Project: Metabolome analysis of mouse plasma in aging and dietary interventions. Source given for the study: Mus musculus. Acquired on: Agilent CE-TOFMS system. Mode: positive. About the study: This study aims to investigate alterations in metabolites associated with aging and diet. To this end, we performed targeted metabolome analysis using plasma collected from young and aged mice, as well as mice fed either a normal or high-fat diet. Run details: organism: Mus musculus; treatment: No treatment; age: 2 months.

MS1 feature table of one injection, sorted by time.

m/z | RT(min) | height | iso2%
66.549 | 43.22 | 4.8e3 | -
177.011 | 43.24 | 7.6e3 | -
87.043 | 43.25 | 5.8e3 | -
87.079 | 43.25 | 2.7e3 | -
65.813 | 43.26 | 1.1e4 | -
311.260 | 43.27 | 4.3e3 | -
105.055 | 43.28 | 2.5e3 | -
151.050 | 43.30 | 6.6e3 | -
133.041 | 43.30 | 5.5e3 | -
153.035 | 43.30 | 5.1e3 | -
134.997 | 43.30 | 4.5e3 | -
195.036 | 43.30 | 3.4e3 | -
66.248 | 43.31 | 7.7e3 | -
66.526 | 43.31 | 5.0e3 | -
251.081 | 43.31 | 2.5e3 | -
151.090 | 43.32 | 4.4e3 | -
66.832 | 43.34 | 3.6e3 | -
75.046 | 43.35 | 4.6e3 | -
117.011 | 43.35 | 2.7e3 | -
116.986 | 43.38 | 4.0e3 | -
163.002 | 43.38 | 2.6e3 | -
66.159 | 43.39 | 1.3e4 | -
66.258 | 43.39 | 7.9e3 | -
68.072 | 43.39 | 2.5e3 | -
65.986 | 43.40 | 8.7e3 | -
153.007 | 43.44 | 8.7e3 | -
151.045 | 43.44 | 7.5e3 | -
84.962 | 43.44 | 4.3e3 | -
125.039 | 43.44 | 2.5e3 | -
68.998 | 43.45 | 5.8e3 | -
195.033 | 43.45 | 2.6e3 | -
67.365 | 43.45 | 2.5e3 | -
67.332 | 43.46 | 2.5e3 | -
66.295 | 43.47 | 7.0e3 | -
68.022 | 43.47 | 3.4e3 | -
67.200 | 43.47 | 3.1e3 | -
67.001 | 43.47 | 3.1e3 | -
297.238 | 43.47 | 3.0e3 | -
167.019 | 43.49 | 2.3e4 | -
67.223 | 43.49 | 2.8e3 | -
134.997 | 43.50 | 7.8e3 | -
219.054 | 43.50 | 6.5e3 | -
162.995 | 43.50 | 4.5e3 | -
116.996 | 43.51 | 6.7e3 | -
93.024 | 43.51 | 6.6e3 | -
83.149 | 43.51 | 2.8e3 | -
66.813 | 43.55 | 3.7e3 | -
67.025 | 43.56 | 3.1e3 | -
165.058 | 43.60 | 3.1e3 | -
67.351 | 43.60 | 2.4e3 | -
116.986 | 43.62 | 5.1e3 | -
67.171 | 43.65 | 3.4e3 | -
83.149 | 43.65 | 2.8e3 | -
64.018 | 43.68 | 4.5e3 | -
135.002 | 43.71 | 6.4e3 | -
182.032 | 43.71 | 2.9e3 | -
75.075 | 43.76 | 5.2e3 | -
67.200 | 43.76 | 3.0e3 | -
66.291 | 43.79 | 7.0e3 | -
359.238 | 43.80 | 4.1e3 | -
67.171 | 43.80 | 3.3e3 | -
68.075 | 43.80 | 2.6e3 | -
116.996 | 43.82 | 5.3e3 | -
83.149 | 43.84 | 2.8e3 | -
183.211 | 43.84 | 2.5e3 | -
66.211 | 43.85 | 9.1e3 | -
149.007 | 43.86 | 2.3e4 | -
116.986 | 43.86 | 4.4e3 | -
65.902 | 43.87 | 9.9e3 | -
67.025 | 43.89 | 3.2e3 | -
425.212 | 43.90 | 6.2e3 | -
67.242 | 43.90 | 2.8e3 | -
66.168 | 43.91 | 1.3e4 | -
66.024 | 43.96 | 8.6e3 | -
67.318 | 43.97 | 2.7e3 | -
66.230 | 44.00 | 7.6e3 | -
93.019 | 44.00 | 6.3e3 | -
87.081 | 44.01 | 2.6e3 | -
66.028 | 44.02 | 8.5e3 | -
251.073 | 44.02 | 3.4e3 | -
65.846 | 44.04 | 1.1e4 | -
125.039 | 44.04 | 2.8e3 | -
116.986 | 44.05 | 3.8e3 | -
68.014 | 44.05 | 3.5e3 | -
67.360 | 44.05 | 2.5e3 | -
135.002 | 44.06 | 5.0e3 | -
68.019 | 44.06 | 4.0e3 | -
149.007 | 44.07 | 2.3e4 | -
355.281 | 44.07 | 6.0e3 | -
66.940 | 44.07 | 3.5e3 | -
297.238 | 44.07 | 2.7e3 | -
66.799 | 44.08 | 3.9e3 | -
117.010 | 44.08 | 2.9e3 | -
66.785 | 44.09 | 3.7e3 | -
67.276 | 44.09 | 2.5e3 | -
385.291 | 44.11 | 2.6e3 | -
165.046 | 44.12 | 2.6e3 | -
66.973 | 44.15 | 3.3e3 | -
67.025 | 44.15 | 3.1e3 | -
66.606 | 44.16 | 4.4e3 | -
66.648 | 44.16 | 4.3e3 | -
66.719 | 44.18 | 4.0e3 | -
65.602 | 44.19 | 2.0e4 | -
64.984 | 44.19 | 2.6e3 | -
66.775 | 44.20 | 3.6e3 | -
211.041 | 44.20 | 2.6e3 | -
66.926 | 44.22 | 3.2e3 | -
207.023 | 44.24 | 6.8e3 | -
265.026 | 44.24 | 6.4e3 | -
135.007 | 44.24 | 5.1e3 | -
174.993 | 44.25 | 6.5e3 | -
66.493 | 44.25 | 5.3e3 | -
219.020 | 44.25 | 3.0e3 | -
66.526 | 44.26 | 4.9e3 | -
68.023 | 44.27 | 3.7e3 | -
64.980 | 44.28 | 2.4e3 | -
65.794 | 44.29 | 1.2e4 | -
151.096 | 44.29 | 3.8e3 | -
115.033 | 44.29 | 3.3e3 | -
297.245 | 44.29 | 2.6e3 | -
66.159 | 44.30 | 1.3e4 | -
311.254 | 44.30 | 4.7e3 | -
66.568 | 44.30 | 4.6e3 | -
191.039 | 44.31 | 3.8e3 | -
211.036 | 44.31 | 3.0e3 | -
77.062 | 44.32 | 2.7e3 | -
205.030 | 44.34 | 1.3e4 | -
63.045 | 44.34 | 5.3e3 | -
251.039 | 44.34 | 5.1e3 | -
249.095 | 44.34 | 4.9e3 | -
66.785 | 44.34 | 3.7e3 | -
108.066 | 44.35 | 5.3e3 | -
237.046 | 44.35 | 4.9e3 | -
249.089 | 44.35 | 4.6e3 | -
293.071 | 44.35 | 4.2e3 | -
311.260 | 44.36 | 4.7e3 | -
91.040 | 44.37 | 2.3e4 | -
425.219 | 44.37 | 8.0e3 | -
223.041 | 44.37 | 5.6e3 | -
67.209 | 44.37 | 3.1e3 | -
131.032 | 44.37 | 2.6e3 | -
200.049 | 44.38 | 1.9e4 | -
295.063 | 44.38 | 1.5e4 | 6
309.051 | 44.38 | 1.3e4 | -
203.054 | 44.38 | 5.2e3 | -
66.540 | 44.38 | 4.8e3 | -
177.063 | 44.38 | 3.1e3 | -
109.051 | 44.39 | 3.4e3 | -
66.380 | 44.40 | 6.0e3 | -
93.019 | 44.40 | 5.9e3 | -
211.041 | 44.40 | 3.0e3 | -
123.066 | 44.40 | 2.7e3 | -
267.234 | 44.40 | 2.7e3 | -
65.939 | 44.41 | 9.6e3 | -
65.514 | 44.42 | 2.4e4 | -
225.041 | 44.42 | 3.2e3 | -
114.025 | 44.44 | 6.3e3 | -
66.813 | 44.45 | 3.8e3 | -
235.069 | 44.45 | 2.6e3 | -
155.030 | 44.46 | 8.0e3 | -
207.023 | 44.46 | 6.1e3 | -
68.014 | 44.46 | 3.5e3 | -
177.059 | 44.46 | 3.2e3 | -
219.020 | 44.46 | 2.6e3 | -
193.029 | 44.47 | 1.9e4 | -
251.046 | 44.47 | 4.9e3 | -
66.024 | 44.48 | 8.5e3 | -
135.012 | 44.49 | 3.9e3 | -
64.023 | 44.49 | 3.4e3 | -
83.149 | 44.49 | 2.9e3 | -
297.245 | 44.49 | 2.8e3 | -
211.041 | 44.50 | 2.9e3 | -
249.095 | 44.51 | 4.4e3 | -
311.254 | 44.51 | 4.3e3 | -
67.237 | 44.55 | 2.8e3 | -
191.044 | 44.55 | 2.8e3 | -
413.331 | 44.56 | 2.9e3 | -
93.023 | 44.58 | 6.4e3 | -
191.039 | 44.59 | 3.2e3 | -
117.010 | 44.59 | 2.6e3 | -
65.836 | 44.60 | 1.1e4 | -
66.028 | 44.60 | 8.8e3 | -
207.017 | 44.60 | 7.4e3 | -
135.002 | 44.60 | 6.3e3 | -
149.011 | 44.61 | 2.3e4 | -
83.149 | 44.65 | 2.7e3 | -
183.215 | 44.66 | 2.5e3 | -
68.997 | 44.67 | 5.4e3 | -
74.135 | 44.68 | 2.6e3 | -
66.615 | 44.69 | 4.5e3 | -
149.007 | 44.74 | 2.2e4 | -
116.986 | 44.74 | 4.9e3 | -
311.261 | 44.75 | 3.9e3 | -
167.023 | 44.77 | 2.1e4 | -
66.860 | 44.77 | 3.4e3 | -
182.038 | 44.78 | 3.0e3 | -
66.563 | 44.82 | 4.6e3 | -
66.756 | 44.84 | 3.7e3 | -
67.228 | 44.86 | 2.8e3 | -
66.559 | 44.91 | 4.8e3 | -
